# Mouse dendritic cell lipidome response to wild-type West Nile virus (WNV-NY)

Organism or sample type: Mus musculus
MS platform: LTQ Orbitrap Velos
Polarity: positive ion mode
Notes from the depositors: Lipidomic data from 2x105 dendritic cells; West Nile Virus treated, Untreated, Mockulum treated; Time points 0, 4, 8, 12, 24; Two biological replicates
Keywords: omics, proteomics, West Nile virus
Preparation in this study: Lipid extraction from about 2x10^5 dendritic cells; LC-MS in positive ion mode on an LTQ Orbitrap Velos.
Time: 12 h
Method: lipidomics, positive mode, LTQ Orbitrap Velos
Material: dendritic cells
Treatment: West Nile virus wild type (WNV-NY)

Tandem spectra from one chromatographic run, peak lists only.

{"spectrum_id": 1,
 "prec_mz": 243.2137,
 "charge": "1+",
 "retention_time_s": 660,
 "peakList": [[173.116, 999], [187.122, 892], [159.069, 739], [161.116, 650], [201.224, 509], [147.141, 380], [145.067, 354], [131.096, 348], [215.168, 285], [225.247, 267], [175.191, 220], [135.081, 157], [133.166, 146], [121.073, 128], [149.174, 120], [109.149, 86], [211.079, 84], [123.139, 76], [163.211, 74], [95.118, 70], [119.065, 62], [226.206, 56], [187.933, 31], [185.214, 30], [159.835, 30], [171.059, 27], [117.118, 26], [177.169, 25], [197.181, 23], [183.143, 20], [169.190, 19], [193.065, 14], [200.238, 13], [189.175, 12], [155.173, 12], [91.060, 11]]}

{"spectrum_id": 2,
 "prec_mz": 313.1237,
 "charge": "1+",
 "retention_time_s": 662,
 "peakList": [[257.000, 999], [83.051, 568], [174.958, 288], [226.971, 79], [296.283, 48], [295.166, 40], [230.843, 40], [283.131, 26], [239.031, 19], [243.131, 14]]}

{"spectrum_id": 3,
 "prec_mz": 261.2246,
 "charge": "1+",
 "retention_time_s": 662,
 "peakList": [[243.181, 999], [163.143, 182], [149.139, 144], [135.143, 111], [161.146, 75], [233.260, 67], [173.123, 56], [147.101, 56], [121.161, 54], [187.137, 38], [159.133, 36], [145.109, 33], [215.204, 32], [175.188, 31], [244.006, 30], [113.146, 24], [201.204, 24], [153.133, 23], [131.029, 20], [109.117, 15], [105.022, 15], [165.191, 13], [151.150, 13], [217.241, 11], [123.162, 11], [189.208, 10]]}

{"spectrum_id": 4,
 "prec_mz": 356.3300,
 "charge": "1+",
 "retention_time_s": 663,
 "peakList": [[307.119, 999], [339.241, 870], [338.318, 556], [311.139, 431], [270.172, 290], [269.173, 254], [268.163, 199], [271.051, 198], [321.174, 129], [301.135, 120], [324.204, 108], [293.272, 98], [312.025, 94], [326.124, 86], [328.098, 83], [282.297, 83], [284.175, 75], [245.973, 70], [318.267, 67], [313.190, 67], [294.321, 64], [325.163, 61], [292.334, 58], [227.050, 54], [307.813, 51], [266.248, 50], [315.175, 48], [255.159, 48], [296.175, 43], [285.175, 43], [233.091, 42], [266.942, 42], [244.168, 36], [187.025, 33], [183.236, 30], [283.171, 29]]}

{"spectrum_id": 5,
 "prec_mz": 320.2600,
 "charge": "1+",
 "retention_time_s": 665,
 "peakList": [[303.190, 999], [302.173, 165], [177.130, 43], [208.942, 29], [170.162, 28], [223.089, 27], [159.195, 26], [278.253, 26], [285.285, 25], [175.168, 20], [208.127, 19], [292.325, 17], [242.264, 17], [288.189, 17], [194.247, 17], [236.164, 16], [244.227, 16], [293.189, 16], [276.263, 16], [290.316, 14], [178.169, 11], [257.250, 11], [163.107, 11], [154.167, 11]]}

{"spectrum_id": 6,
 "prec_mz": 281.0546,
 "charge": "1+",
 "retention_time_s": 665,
 "peakList": [[281.054, 999], [265.023, 79], [264.244, 74], [246.232, 51], [263.239, 48], [109.102, 42], [245.229, 42], [115.040, 42], [95.087, 42], [193.125, 35], [179.108, 34], [123.118, 23], [147.118, 22], [133.102, 20], [161.134, 20], [128.108, 19], [267.004, 19], [149.133, 18], [136.121, 17], [121.103, 17], [100.078, 15], [118.846, 13], [122.105, 13], [120.997, 11]]}

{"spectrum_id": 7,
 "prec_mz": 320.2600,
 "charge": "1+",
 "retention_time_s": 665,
 "peakList": [[303.196, 999], [302.288, 208], [194.142, 93], [178.153, 66], [260.135, 51], [285.107, 46], [177.110, 45], [292.213, 44], [304.129, 28], [267.229, 28], [179.121, 27], [275.099, 27], [184.155, 26], [205.030, 25], [240.799, 25], [259.155, 24], [264.302, 24], [288.312, 23], [248.170, 16], [270.133, 16], [192.246, 16], [223.020, 14], [176.097, 14], [263.032, 13], [222.175, 13], [181.051, 13], [137.014, 13], [261.172, 12], [161.211, 11], [163.013, 11], [262.262, 10]]}

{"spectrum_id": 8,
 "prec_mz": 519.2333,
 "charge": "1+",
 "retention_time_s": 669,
 "peakList": [[519.233, 999], [463.169, 460], [233.096, 388], [369.187, 121], [203.085, 31], [313.123, 29], [387.197, 25], [331.134, 23], [181.028, 16], [283.112, 16], [165.033, 12], [151.053, 11], [407.106, 11], [251.107, 10]]}

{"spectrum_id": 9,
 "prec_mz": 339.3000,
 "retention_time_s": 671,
 "peakList": [[294.226, 999], [321.311, 390], [322.254, 114], [276.236, 102], [307.107, 92], [267.252, 73], [295.234, 59], [311.354, 50], [279.199, 50], [303.288, 50], [283.112, 48], [323.239, 43], [280.327, 42], [210.092, 40], [297.113, 36], [285.247, 31], [199.167, 23], [249.170, 22], [179.117, 17], [275.173, 16], [286.278, 16], [251.200, 16], [296.203, 15], [265.174, 15], [259.214, 14], [289.014, 13], [326.194, 13], [305.188, 13], [219.184, 13], [197.205, 12], [156.914, 12], [257.265, 12], [304.280, 12], [255.294, 11], [151.168, 10], [195.989, 10]]}

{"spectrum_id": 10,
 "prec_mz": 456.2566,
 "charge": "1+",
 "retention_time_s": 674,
 "peakList": [[410.280, 999], [412.298, 311], [285.692, 148], [416.004, 134], [334.108, 132], [160.952, 130], [182.018, 126], [232.782, 123]]}

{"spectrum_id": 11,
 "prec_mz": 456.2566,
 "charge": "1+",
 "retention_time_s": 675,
 "peakList": [[410.269, 999], [439.244, 645], [438.200, 611], [411.441, 370], [412.348, 308], [393.385, 189], [392.330, 135], [382.337, 109], [371.418, 107], [428.336, 100], [398.277, 90], [424.419, 80], [409.397, 75], [394.320, 74], [418.709, 74], [220.186, 72], [384.404, 72], [268.234, 72], [396.272, 66], [328.189, 64], [374.287, 64], [397.376, 58], [447.885, 58], [425.720, 56], [440.274, 55], [429.874, 54], [325.143, 51], [347.144, 51], [421.288, 50], [340.293, 48], [303.183, 45], [365.806, 43], [342.350, 43], [227.267, 42], [431.196, 41], [446.751, 40]]}

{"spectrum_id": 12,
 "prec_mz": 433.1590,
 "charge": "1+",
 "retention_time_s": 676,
 "peakList": [[433.159, 999], [245.000, 170], [377.096, 107], [147.118, 93], [321.032, 67], [223.054, 27], [279.117, 25], [215.145, 21], [189.166, 15], [98.985, 14], [163.017, 12], [161.134, 9], [226.989, 9], [151.017, 8], [133.102, 7], [159.082, 6], [91.055, 6], [159.022, 6], [181.028, 6]]}

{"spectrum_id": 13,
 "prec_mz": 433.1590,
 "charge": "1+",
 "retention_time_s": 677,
 "peakList": [[377.070, 999], [320.976, 422], [279.084, 335], [244.944, 154], [215.092, 119], [223.001, 103], [335.140, 82], [415.322, 45], [377.960, 27], [159.057, 26], [271.267, 24], [226.970, 23], [187.122, 21], [147.070, 20], [189.106, 17], [193.072, 17], [388.255, 16], [387.220, 13], [416.351, 13], [322.888, 11], [204.973, 10]]}

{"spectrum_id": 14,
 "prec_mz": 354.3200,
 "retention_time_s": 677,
 "peakList": [[103.076, 999], [285.013, 207], [119.072, 68], [163.134, 46], [298.227, 40], [183.091, 39], [168.804, 33]]}

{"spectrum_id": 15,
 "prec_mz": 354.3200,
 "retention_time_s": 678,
 "peakList": [[103.056, 999], [336.270, 913], [337.150, 746], [175.158, 644], [267.110, 285], [309.275, 243], [298.165, 159], [319.275, 129], [318.368, 126], [282.145, 105], [284.981, 101], [322.355, 99], [325.109, 99], [326.122, 88], [296.262, 87], [152.107, 71], [291.170, 61], [194.229, 52], [186.099, 49], [165.195, 47], [258.188, 44], [312.118, 44], [312.783, 43], [321.106, 43], [310.337, 42], [293.242, 35], [130.958, 34], [297.360, 34], [279.960, 34], [295.227, 33], [306.693, 33], [307.937, 32], [174.090, 30], [300.272, 28], [208.061, 27], [220.204, 25]]}

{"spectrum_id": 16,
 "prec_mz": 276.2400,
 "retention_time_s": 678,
 "peakList": [[259.208, 999], [241.198, 289], [175.150, 282], [161.134, 266], [217.197, 166], [231.213, 123], [149.134, 107], [163.150, 99], [135.118, 88], [147.118, 77], [121.102, 77], [133.102, 53], [258.224, 50], [159.119, 42], [119.087, 42], [171.119, 39], [203.146, 30], [105.071, 29], [185.135, 29], [173.135, 28], [189.129, 27], [177.129, 23], [107.087, 23], [109.102, 22], [100.077, 22], [199.150, 21], [215.180, 19], [177.165, 18], [220.171, 18], [95.087, 17], [163.114, 17], [149.098, 16], [175.115, 15], [192.140, 14], [182.156, 13], [145.104, 12]]}

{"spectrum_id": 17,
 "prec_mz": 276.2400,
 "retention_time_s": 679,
 "peakList": [[259.160, 999], [241.135, 188], [258.167, 135], [161.092, 74], [175.114, 58], [231.014, 39], [217.195, 26], [149.136, 23], [163.155, 22], [259.910, 18], [135.176, 16], [194.242, 12], [220.237, 11]]}

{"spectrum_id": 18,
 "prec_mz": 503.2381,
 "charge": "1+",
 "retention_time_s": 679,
 "peakList": [[503.237, 999], [353.191, 856], [315.139, 323], [371.202, 203], [165.033, 172], [447.174, 128], [133.043, 83], [297.128, 60], [151.054, 33], [241.065, 30], [219.080, 15], [231.081, 15], [175.017, 10]]}

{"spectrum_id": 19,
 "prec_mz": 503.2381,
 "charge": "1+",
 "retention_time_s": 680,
 "peakList": [[371.183, 999], [353.155, 925], [315.110, 639], [447.169, 385], [486.349, 79], [485.336, 66], [372.158, 58], [354.153, 55], [458.340, 31], [315.969, 20], [448.239, 19], [494.898, 18], [457.406, 13], [467.306, 13]]}

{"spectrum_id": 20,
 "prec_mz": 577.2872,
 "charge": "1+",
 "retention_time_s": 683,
 "peakList": [[519.208, 999], [545.277, 338], [559.180, 252], [568.903, 225], [560.333, 185], [521.279, 110], [465.176, 51], [532.274, 44], [504.313, 44], [520.095, 42], [535.299, 40], [156.972, 38], [557.099, 32], [459.175, 32], [491.283, 31], [503.215, 31], [492.314, 31], [551.308, 29], [128.068, 28], [548.575, 27], [517.217, 27], [376.299, 26], [294.299, 26], [546.126, 25], [334.183, 24], [463.427, 24], [387.314, 23], [534.063, 23], [337.250, 21], [369.297, 21], [243.223, 20], [225.279, 19], [409.255, 19], [531.171, 18], [265.164, 17], [282.241, 17]]}

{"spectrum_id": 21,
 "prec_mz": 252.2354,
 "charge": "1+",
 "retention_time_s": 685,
 "peakList": [[235.183, 999], [234.265, 452], [196.082, 434], [217.179, 257], [223.980, 111], [180.041, 94], [192.163, 77], [220.073, 66], [178.157, 64], [176.200, 50], [116.099, 43], [210.187, 42], [175.060, 39], [188.196, 39], [211.190, 37], [139.002, 36], [233.150, 33], [194.082, 33], [170.059, 30], [136.002, 27], [135.083, 26], [222.153, 26], [126.070, 25], [99.095, 23], [193.095, 21], [81.056, 20], [133.026, 19], [223.195, 19], [143.115, 19], [166.139, 16], [156.109, 16], [151.096, 15], [209.028, 15], [107.116, 13], [179.057, 13], [208.027, 13]]}

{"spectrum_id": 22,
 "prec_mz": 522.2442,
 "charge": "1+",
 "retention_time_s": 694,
 "peakList": [[393.090, 999], [421.122, 328], [337.027, 254], [477.185, 231], [449.154, 111], [260.994, 72], [289.026, 35], [303.169, 24], [451.167, 21], [522.242, 14], [299.954, 11], [109.080, 10], [382.446, 10]]}

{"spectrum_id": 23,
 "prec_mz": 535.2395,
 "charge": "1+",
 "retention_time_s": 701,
 "peakList": [[467.222, 999], [519.149, 490], [517.420, 426], [507.135, 357], [518.299, 323], [526.566, 281], [503.288, 243], [516.702, 202], [479.355, 201], [447.212, 191], [490.450, 171], [434.122, 144], [472.371, 141], [448.308, 138], [281.098, 122], [524.082, 114], [451.223, 94], [481.653, 93], [449.462, 93], [468.248, 91], [474.187, 88], [463.525, 88], [340.123, 81], [341.292, 76], [491.403, 70], [499.682, 69], [483.819, 68], [454.368, 65], [493.149, 64], [233.120, 61], [349.412, 61], [471.344, 60], [331.215, 58], [477.450, 57], [478.146, 56], [294.300, 51]]}

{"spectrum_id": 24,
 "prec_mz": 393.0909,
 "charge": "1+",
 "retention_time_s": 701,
 "peakList": [[337.027, 999], [393.091, 617], [163.017, 89], [239.049, 73], [175.017, 66], [151.017, 62], [141.071, 35], [227.049, 34], [181.028, 22], [99.027, 20], [337.137, 19], [159.082, 17], [260.995, 16], [169.078, 16], [307.015, 16], [98.985, 15], [243.081, 12], [91.055, 11], [350.204, 11], [283.112, 11]]}

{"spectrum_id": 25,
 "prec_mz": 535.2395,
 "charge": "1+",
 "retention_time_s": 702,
 "peakList": [[467.166, 999], [519.168, 329], [503.160, 248], [489.342, 228], [479.372, 215], [518.313, 194], [517.364, 179], [463.184, 152], [478.740, 145], [449.237, 108], [445.692, 92], [448.355, 91], [490.389, 80], [384.833, 78], [503.861, 70], [213.090, 68], [329.162, 68], [480.287, 61], [499.417, 58], [477.510, 57], [475.114, 57], [526.757, 56], [325.330, 55], [285.215, 53], [281.117, 50], [468.048, 48], [515.033, 48], [451.837, 48], [387.264, 47], [492.310, 43], [271.132, 43], [525.839, 42], [333.389, 41], [419.301, 38], [533.099, 38], [278.265, 36]]}

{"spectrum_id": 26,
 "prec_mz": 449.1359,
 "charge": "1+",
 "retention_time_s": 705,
 "peakList": [[449.136, 999], [99.027, 212], [260.977, 110], [393.070, 79], [197.005, 75], [147.118, 67], [369.169, 37], [337.007, 32], [181.010, 23], [257.042, 22], [313.105, 18], [178.994, 15], [242.966, 14], [166.995, 13], [98.985, 12], [223.054, 11], [189.166, 10], [354.195, 10], [159.022, 9], [161.134, 8], [215.086, 7], [279.118, 7], [337.043, 5]]}

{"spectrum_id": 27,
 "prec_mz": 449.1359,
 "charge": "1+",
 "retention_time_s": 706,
 "peakList": [[393.087, 999], [337.006, 227], [196.951, 177], [369.169, 149], [98.990, 116], [392.295, 99], [313.158, 75], [335.166, 72], [257.007, 64], [243.028, 52], [261.008, 39], [238.954, 39], [431.268, 38], [354.292, 35], [279.141, 31], [353.216, 28], [333.076, 23], [295.100, 21], [393.974, 19], [223.121, 18], [385.238, 16], [215.236, 15], [391.202, 14], [181.020, 14], [355.306, 13], [403.362, 13]]}

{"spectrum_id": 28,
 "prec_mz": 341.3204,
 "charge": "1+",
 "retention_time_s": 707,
 "peakList": [[278.267, 999], [293.231, 547], [323.282, 492], [196.142, 470], [324.240, 303], [296.310, 212], [294.207, 147], [182.191, 108], [180.177, 101], [223.104, 95], [252.238, 81], [277.282, 74], [275.296, 70], [152.171, 59], [285.241, 54], [199.142, 46], [305.238, 44], [309.153, 43], [153.175, 42], [197.199, 40], [280.260, 34], [288.275, 31], [150.941, 31], [126.099, 31], [137.087, 28], [241.298, 26], [279.025, 25], [138.130, 21], [205.090, 20], [237.219, 20], [262.280, 20], [261.298, 18], [269.175, 18], [207.263, 18], [281.230, 18], [292.259, 18]]}

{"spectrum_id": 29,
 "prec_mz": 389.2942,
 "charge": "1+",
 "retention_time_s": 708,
 "peakList": [[371.239, 999], [372.178, 297], [333.141, 213], [343.261, 177], [344.237, 137], [353.270, 112], [326.240, 93], [345.397, 57], [277.858, 51], [233.156, 48], [292.301, 44], [334.239, 42], [373.217, 42], [315.193, 39], [125.058, 37], [380.797, 36], [329.183, 35], [361.259, 34], [219.127, 33], [280.280, 31], [347.135, 28], [187.040, 27], [354.078, 27], [331.381, 26], [351.085, 26], [291.326, 26], [253.221, 26], [269.075, 25], [289.177, 25], [223.253, 22], [375.313, 21], [265.271, 21], [319.314, 20], [135.017, 18], [241.006, 18], [262.180, 18]]}

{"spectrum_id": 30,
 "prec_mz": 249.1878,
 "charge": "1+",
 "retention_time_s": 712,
 "peakList": [[231.133, 999], [232.244, 317], [203.219, 275], [193.148, 244], [189.144, 225], [221.084, 144], [153.146, 126], [207.195, 124], [217.017, 119], [213.208, 106], [135.123, 99], [165.137, 94], [175.158, 85], [161.192, 83], [214.218, 82], [147.117, 71], [123.122, 69], [139.032, 52], [167.158, 52], [119.141, 49], [163.147, 47], [121.084, 39], [176.218, 35], [179.148, 27], [132.961, 25], [187.200, 22], [131.123, 17], [132.034, 16], [137.169, 16], [113.044, 14], [169.039, 13], [229.254, 13]]}

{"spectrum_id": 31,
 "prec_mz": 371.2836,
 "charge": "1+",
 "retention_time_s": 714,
 "peakList": [[245.177, 999], [195.038, 623], [227.166, 535], [299.225, 514], [281.214, 349], [181.161, 169], [163.150, 146], [116.969, 129], [371.284, 114], [268.266, 92], [173.135, 65], [353.272, 62], [209.155, 53], [268.953, 40], [311.000, 39], [329.010, 37], [263.204, 31], [199.171, 29], [191.145, 26], [315.139, 25], [107.086, 22], [159.016, 21], [95.087, 20], [109.102, 19], [353.047, 19], [125.097, 16], [121.102, 15], [97.102, 15], [111.082, 15], [231.081, 13], [118.985, 13], [192.900, 11], [115.077, 11], [135.118, 10], [97.066, 10]]}

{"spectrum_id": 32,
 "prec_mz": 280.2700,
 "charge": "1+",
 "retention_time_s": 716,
 "peakList": [[263.254, 999], [245.260, 403], [262.294, 140], [244.213, 48], [184.176, 36], [165.142, 35], [179.179, 33], [156.138, 26], [198.193, 26], [170.153, 25], [224.207, 25], [142.109, 24], [128.145, 22], [149.183, 22], [210.237, 22], [264.015, 19], [163.119, 18], [135.093, 17], [151.143, 16], [175.128, 16], [189.157, 16], [261.270, 15], [95.134, 13], [243.231, 13], [167.199, 12], [114.136, 12], [168.115, 12], [137.154, 11], [196.176, 11], [161.155, 10]]}

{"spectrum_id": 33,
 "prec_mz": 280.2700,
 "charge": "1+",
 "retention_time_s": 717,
 "peakList": [[263.257, 999], [245.249, 405], [262.246, 150], [244.245, 54], [165.155, 36], [184.160, 35], [179.185, 29], [170.158, 27], [224.172, 27], [198.194, 25], [142.106, 23], [128.099, 20], [210.163, 19], [151.111, 19], [137.128, 18], [163.134, 15], [196.144, 14], [182.213, 14], [109.100, 14], [189.230, 13], [135.101, 13], [261.221, 13], [114.107, 12], [243.172, 12], [175.134, 11], [223.221, 11], [164.204, 11]]}

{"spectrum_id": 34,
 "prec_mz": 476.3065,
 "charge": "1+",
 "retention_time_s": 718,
 "peakList": [[459.329, 999], [421.190, 271], [458.336, 106], [431.300, 71], [441.337, 65], [393.185, 56], [416.186, 45], [318.229, 43], [423.477, 30], [460.398, 29], [371.378, 27], [413.248, 26], [449.242, 24], [389.450, 23], [440.375, 21], [404.172, 16], [378.285, 16], [399.197, 14], [305.309, 13], [445.199, 12], [280.187, 12], [434.147, 11], [395.419, 11], [448.361, 10], [287.192, 10]]}

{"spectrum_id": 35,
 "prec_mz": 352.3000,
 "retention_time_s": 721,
 "peakList": [[335.328, 999], [334.182, 975], [294.239, 725], [307.341, 301], [292.236, 180], [289.230, 169], [306.225, 157], [256.256, 150], [324.165, 147], [278.235, 137], [282.168, 116], [250.159, 105], [320.297, 104], [249.298, 93], [197.035, 86], [245.152, 79], [293.078, 73], [226.085, 71], [290.167, 64], [212.123, 61], [301.192, 60], [311.244, 58], [170.002, 57], [181.132, 55], [178.167, 51], [318.202, 47], [252.018, 44], [295.031, 44], [288.274, 36], [232.226, 35], [253.770, 34], [231.169, 31], [151.055, 31], [173.065, 30], [229.161, 30], [299.340, 30]]}

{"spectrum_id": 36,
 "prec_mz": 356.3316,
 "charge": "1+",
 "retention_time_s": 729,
 "peakList": [[338.300, 999], [339.262, 856], [274.099, 729], [311.210, 585], [296.202, 508], [300.107, 198], [310.273, 184], [269.028, 175], [266.198, 163], [186.009, 158], [268.066, 154], [238.166, 146], [267.008, 135], [313.123, 125], [324.193, 106], [298.088, 106], [265.142, 100], [255.292, 99], [271.135, 92], [282.060, 91], [284.222, 75], [257.051, 71], [307.200, 67], [299.208, 62], [272.898, 56], [326.058, 44], [155.913, 41], [137.173, 41], [166.077, 41], [206.146, 40], [182.008, 39], [314.146, 38], [285.100, 37], [272.216, 35], [140.054, 34], [256.180, 34]]}

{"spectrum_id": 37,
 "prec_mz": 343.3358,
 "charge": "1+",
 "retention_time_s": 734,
 "peakList": [[280.225, 999], [325.251, 341], [271.273, 295], [326.302, 272], [295.289, 107], [298.350, 106], [313.097, 90], [297.254, 87], [243.249, 74], [311.162, 53], [199.115, 39], [334.830, 38], [183.157, 38], [238.183, 38], [307.213, 33], [184.138, 31], [289.356, 31], [225.174, 30], [254.249, 28], [181.171, 26], [247.104, 25], [212.166, 25], [169.027, 22], [287.071, 21], [308.260, 20], [257.101, 19], [127.047, 17], [189.151, 17], [279.105, 16], [229.211, 15], [241.281, 15], [290.224, 15], [253.090, 14], [182.074, 14], [186.148, 14], [300.151, 12]]}

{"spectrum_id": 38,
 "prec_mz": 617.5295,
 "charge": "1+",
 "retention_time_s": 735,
 "peakList": [[585.265, 999], [586.267, 380], [377.153, 204], [557.268, 165], [558.267, 50], [346.310, 42], [550.659, 40], [124.071, 39], [216.039, 37], [463.993, 36], [186.011, 35], [381.927, 34], [150.882, 33], [530.550, 31]]}

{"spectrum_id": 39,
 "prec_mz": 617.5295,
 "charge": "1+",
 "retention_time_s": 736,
 "peakList": [[585.228, 999], [586.350, 601], [599.516, 269], [320.244, 238], [600.436, 222], [557.322, 96], [419.021, 54], [595.773, 51], [474.791, 50], [321.246, 49], [335.293, 48], [561.515, 42], [543.318, 39], [556.636, 38], [582.481, 36], [573.544, 32], [430.388, 31], [435.264, 30], [433.180, 30], [547.475, 27], [532.419, 27], [538.437, 25], [338.275, 25], [249.167, 24], [483.475, 21], [570.366, 21], [233.025, 19], [471.365, 19], [516.339, 19], [533.136, 19], [572.273, 18], [522.179, 17], [184.014, 17], [459.437, 17], [527.307, 16], [460.243, 16]]}

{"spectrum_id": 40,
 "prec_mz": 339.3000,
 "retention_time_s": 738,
 "peakList": [[249.187, 999], [285.209, 980], [165.033, 505], [267.198, 462], [203.181, 255], [221.192, 240], [241.065, 118], [121.102, 113], [135.118, 102], [147.118, 102], [213.166, 93], [231.176, 88], [107.086, 77], [133.102, 75], [151.113, 73], [109.102, 70], [95.086, 69], [137.097, 64], [165.129, 61], [161.061, 60], [97.102, 60], [123.118, 54], [137.134, 50], [111.118, 44], [321.187, 43], [93.071, 40], [149.133, 38], [119.086, 38], [123.082, 38], [179.181, 37], [149.097, 37], [175.016, 36], [139.113, 35], [161.134, 35], [321.281, 34], [125.097, 30]]}
